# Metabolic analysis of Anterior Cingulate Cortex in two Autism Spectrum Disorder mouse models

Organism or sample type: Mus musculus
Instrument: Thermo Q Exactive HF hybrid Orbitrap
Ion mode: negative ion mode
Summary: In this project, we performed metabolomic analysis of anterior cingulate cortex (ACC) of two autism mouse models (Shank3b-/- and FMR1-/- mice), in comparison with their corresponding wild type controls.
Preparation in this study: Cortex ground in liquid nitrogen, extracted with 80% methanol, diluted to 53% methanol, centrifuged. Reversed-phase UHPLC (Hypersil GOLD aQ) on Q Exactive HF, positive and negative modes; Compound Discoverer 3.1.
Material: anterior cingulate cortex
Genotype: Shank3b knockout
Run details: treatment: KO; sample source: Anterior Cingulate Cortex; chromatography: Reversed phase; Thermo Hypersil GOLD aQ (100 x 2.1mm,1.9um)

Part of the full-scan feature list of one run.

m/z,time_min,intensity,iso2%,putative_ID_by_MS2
387.273,14.95,5.7e6,-,
343.267,14.95,3.0e6,16,
569.480,14.95,2.4e6,-,
457.212,14.95,1.6e6,-,
458.210,14.95,1.6e6,-,
617.465,14.96,1.5e7,14,
563.506,14.96,7.3e6,7,
363.253,14.96,4.3e6,-,
585.488,14.96,3.7e6,9,C36H66NaO4-
386.277,14.96,3.2e6,-,
829.663,14.96,2.0e6,28,
282.682,14.96,1.9e6,-,
279.826,14.96,1.9e6,-,
603.450,14.96,1.3e6,-,
279.612,14.96,1.3e6,-,
282.900,14.96,1.3e6,-,
640.349,14.96,1.6e6,-,
335.257,14.96,1.3e6,-,
331.265,15.00,1.1e8,3,C22H35O2-
395.230,15.00,2.7e7,6,
389.292,15.00,6.3e6,-,
524.301,15.00,5.0e6,5,LPS 18:0; C24H48NO9P [M-H]-
115.921,15.01,3.5e7,-,
200.859,15.01,2.5e6,-,
429.196,15.01,2.1e6,41,
218.032,15.01,2.1e6,-,
453.254,15.01,1.9e6,13,
219.028,15.01,1.6e6,-,
262.039,15.01,1.6e6,-,
435.134,15.01,1.5e6,-,
217.035,15.01,1.2e6,-,
158.939,15.01,1.2e6,-,
280.265,15.02,8.2e6,-,
471.211,15.05,1.3e6,24,
269.249,15.07,1.4e7,2,
748.531,15.07,1.8e6,-,C43H76NO7P [M-H]-
347.244,15.08,1.3e6,-,
307.265,15.10,1.4e7,2,
480.311,15.17,9.5e6,4,
216.854,15.17,2.5e6,-,
